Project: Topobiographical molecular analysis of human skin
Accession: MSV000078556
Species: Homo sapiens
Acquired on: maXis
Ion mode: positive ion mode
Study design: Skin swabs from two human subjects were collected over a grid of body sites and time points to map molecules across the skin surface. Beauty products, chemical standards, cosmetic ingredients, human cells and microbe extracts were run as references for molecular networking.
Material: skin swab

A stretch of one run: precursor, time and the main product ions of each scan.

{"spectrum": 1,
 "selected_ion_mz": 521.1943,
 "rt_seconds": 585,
 "moz": [487.4576,386.8734,379.2934,337.1078,332.1833,252.0443,251.0447,179.0943,177.0872,166.9937,107.9645,107.0369,105.0327,101.0590],
 "I": [52,52,66,80,52,86,100,77,89,57,55,52,64,55]}

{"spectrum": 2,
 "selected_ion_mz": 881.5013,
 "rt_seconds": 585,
 "moz": [879.2007,878.7359,878.5920,877.5944,579.3002,545.2331,538.4065,505.3618,378.1992,377.1929,338.3075,337.3084,177.0887,105.0335],
 "I": [21,36,33,42,29,48,22,20,33,31,50,56,100,26]}

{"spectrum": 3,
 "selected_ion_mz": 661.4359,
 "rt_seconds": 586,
 "moz": [659.4816,469.3412,468.3396,467.3364,355.2877,337.0988,309.2795,284.2701,283.2571,256.2372,225.0741,197.0752,173.1486,151.0725],
 "I": [52,59,37,34,33,35,60,31,90,40,100,50,41,96]}

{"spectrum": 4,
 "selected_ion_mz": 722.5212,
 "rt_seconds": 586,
 "moz": [720.6329,718.6066,714.5372,714.0349,381.1081,365.1373,337.1040,285.2670,284.2636,283.2614,231.1901,177.0897,173.1546,115.1102],
 "I": [60,8,11,9,23,11,8,8,21,100,12,8,19,30]}

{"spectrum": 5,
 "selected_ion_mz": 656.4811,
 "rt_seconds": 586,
 "moz": [469.3448,468.3365,467.3351,337.1977,310.2805,309.2733,226.0788,225.0736,207.0624,197.0797,180.0724,179.0671,152.0763,151.0737],
 "I": [7,27,59,16,6,9,14,100,8,6,7,19,9,26]}

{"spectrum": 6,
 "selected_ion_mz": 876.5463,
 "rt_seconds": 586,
 "moz": [859.5563,759.5011,737.5152,577.3005,545.2321,537.4140,377.1939,338.3112,337.3079,201.1115,177.0895,123.0429,111.0423,105.0322],
 "I": [16,19,27,46,16,29,27,48,100,16,99,16,18,29]}

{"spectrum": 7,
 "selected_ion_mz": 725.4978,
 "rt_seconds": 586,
 "moz": [723.5530,723.0511,722.5493,722.3217,721.3168,715.0526,714.0394,381.1069,337.1030,284.2667,231.1897,173.1516,117.0895,115.1116],
 "I": [42,100,80,18,7,6,7,8,13,7,7,8,9,7]}

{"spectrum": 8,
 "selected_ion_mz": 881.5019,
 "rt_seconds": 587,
 "moz": [879.5815,878.5889,877.5955,690.4866,545.2329,399.1748,378.1979,377.1890,338.3083,337.3116,309.2772,178.0947,177.0881,105.0317],
 "I": [47,77,88,30,40,44,77,46,64,60,43,43,100,56]}

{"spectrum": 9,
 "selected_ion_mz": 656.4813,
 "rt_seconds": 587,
 "moz": [468.3391,467.3340,356.2100,355.2054,337.1961,309.2737,226.0754,225.0735,207.0618,197.0770,179.0683,152.0780,151.0736,133.0628],
 "I": [22,58,7,7,17,8,14,100,10,11,23,6,24,8]}

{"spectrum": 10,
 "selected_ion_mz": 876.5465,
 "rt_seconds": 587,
 "moz": [873.6356,577.2964,545.2408,537.4134,505.2440,377.1944,365.1414,338.3097,337.3086,247.2347,177.0880,111.1168,111.0434,105.0314],
 "I": [15,24,20,13,12,35,14,31,100,13,98,14,12,37]}

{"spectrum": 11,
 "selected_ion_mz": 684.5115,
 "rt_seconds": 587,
 "moz": [682.5626,681.5671,468.3395,366.1427,311.2795,310.2799,309.2776,297.2745,255.1530,225.0720,214.1538,195.1346,151.0734,105.0712],
 "I": [35,96,36,58,20,49,100,23,22,86,22,22,25,31]}

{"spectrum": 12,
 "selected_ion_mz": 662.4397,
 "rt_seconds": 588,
 "moz": [660.4928,659.5085,622.3798,377.2061,365.1292,347.2336,338.1231,325.3040,283.2604,227.0796,189.0471,177.0865,151.0714,105.0346],
 "I": [42,55,33,33,100,35,52,48,100,43,33,53,43,35]}

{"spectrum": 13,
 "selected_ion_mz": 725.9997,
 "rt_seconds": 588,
 "moz": [724.0515,723.5521,723.3246,723.0520,722.5513,722.3170,715.0472,714.5293,382.1076,381.1039,365.1399,337.0994,173.1517,115.1101],
 "I": [19,42,7,100,57,14,10,7,8,10,8,19,13,18]}

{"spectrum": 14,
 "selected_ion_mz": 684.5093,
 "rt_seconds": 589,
 "moz": [682.5620,681.5626,579.4589,468.3380,467.3389,401.2402,367.1402,366.1411,365.1335,361.2241,327.1407,309.2770,243.0872,225.0711],
 "I": [50,69,32,44,34,44,48,50,33,36,34,100,50,85]}

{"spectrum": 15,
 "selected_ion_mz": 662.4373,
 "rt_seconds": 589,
 "moz": [659.5014,658.5004,602.4543,377.1895,366.1405,365.1354,283.2588,227.1994,226.0785,225.0745,179.0679,161.0563,133.0633,107.9666],
 "I": [85,100,37,57,53,80,39,52,44,49,44,60,69,51]}

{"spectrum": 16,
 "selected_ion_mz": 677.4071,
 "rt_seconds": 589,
 "moz": [675.5169,674.4720,367.1414,366.1352,365.1344,361.2343,338.1034,337.1027,307.2575,284.2742,283.2636],
 "I": [5,5,4,23,100,4,9,56,3,4,8]}

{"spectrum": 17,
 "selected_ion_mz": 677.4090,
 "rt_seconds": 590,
 "moz": [675.5175,379.2494,366.1357,365.1332,338.1038,337.1010,309.2776,283.2616,231.1920],
 "I": [4,4,22,100,11,42,5,10,4]}

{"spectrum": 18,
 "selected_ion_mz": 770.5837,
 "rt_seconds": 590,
 "moz": [770.5923,768.1148,767.6672,767.6161,753.5993,752.6042,608.5560,591.5517,590.5482,572.5319,381.2246,365.1280,262.2496,115.1089],
 "I": [35,19,14,14,17,69,18,28,57,17,18,17,100,15]}

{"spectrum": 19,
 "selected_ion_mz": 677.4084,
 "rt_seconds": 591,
 "moz": [366.1375,365.1340,339.1113,338.1063,337.1031,283.2624,173.1565],
 "I": [15,100,3,9,44,5,3]}

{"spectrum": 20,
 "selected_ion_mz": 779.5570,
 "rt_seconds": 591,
 "moz": [572.9783,483.3339,481.9030,443.3020,419.2131,344.8724,341.2783,337.1807,330.1860,189.1328,142.1134,141.1113,112.0905,109.0642],
 "I": [11,12,9,11,10,10,9,9,12,10,19,100,17,9]}

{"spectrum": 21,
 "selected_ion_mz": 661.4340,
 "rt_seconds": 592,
 "moz": [659.5040,658.5021,489.3216,366.1319,365.1346,356.2083,244.0901,243.0877,226.0754,225.0716,207.0651,189.0487,180.0707,161.0605],
 "I": [59,27,23,44,100,36,28,28,22,62,32,23,22,44]}

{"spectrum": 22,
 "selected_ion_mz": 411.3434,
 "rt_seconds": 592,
 "moz": [409.2067,391.3425,314.1291,308.8971,272.1575,251.0446,211.1446,177.0911,171.1115,165.0876,149.0974,137.1341,107.0842,105.0296],
 "I": [50,38,37,50,42,42,72,75,38,37,40,37,100,78]}

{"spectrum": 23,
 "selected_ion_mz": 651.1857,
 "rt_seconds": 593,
 "moz": [395.2514,394.2548,355.2016,338.1043,337.1572,337.1024,309.2693,282.1330,280.1175,265.1193,264.1219,225.0717,216.1078,109.0061],
 "I": [7,9,8,24,6,100,6,18,5,5,12,8,6,5]}

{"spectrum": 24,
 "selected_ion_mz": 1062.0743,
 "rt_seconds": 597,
 "moz": [993.6594,794.0772,679.5071,613.3701,267.1133,245.1197,223.1343,149.0948,142.1148,141.1115,133.0853,114.0935,114.0638,112.0885],
 "I": [8,8,8,8,8,12,8,13,19,100,8,8,9,15]}

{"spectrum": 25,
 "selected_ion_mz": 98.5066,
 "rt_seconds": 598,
 "moz": [98.5100,90.0079,89.5059],
 "I": [100,12,53]}

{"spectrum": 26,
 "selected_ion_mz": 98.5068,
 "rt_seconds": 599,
 "moz": [98.5105,91.0071,90.5046,90.0065,89.5053,88.5114],
 "I": [100,11,16,11,40,13]}

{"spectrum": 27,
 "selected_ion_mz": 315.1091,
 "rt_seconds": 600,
 "moz": [313.1641,286.9215,279.2281,249.8959,200.9400,178.0909,177.0883,150.0630,149.0573,148.9857,146.9036,125.9809,106.0335,105.0313],
 "I": [15,7,6,6,7,9,34,23,100,6,6,6,7,65]}

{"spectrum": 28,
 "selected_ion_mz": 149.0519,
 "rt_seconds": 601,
 "moz": [149.0515,137.0191,132.9883,131.9977,131.9677,130.9570,130.0019,117.9477,116.9642,112.9536,110.0148,109.9981,106.0333,105.0256],
 "I": [100,5,6,5,8,10,14,5,5,13,7,7,6,31]}
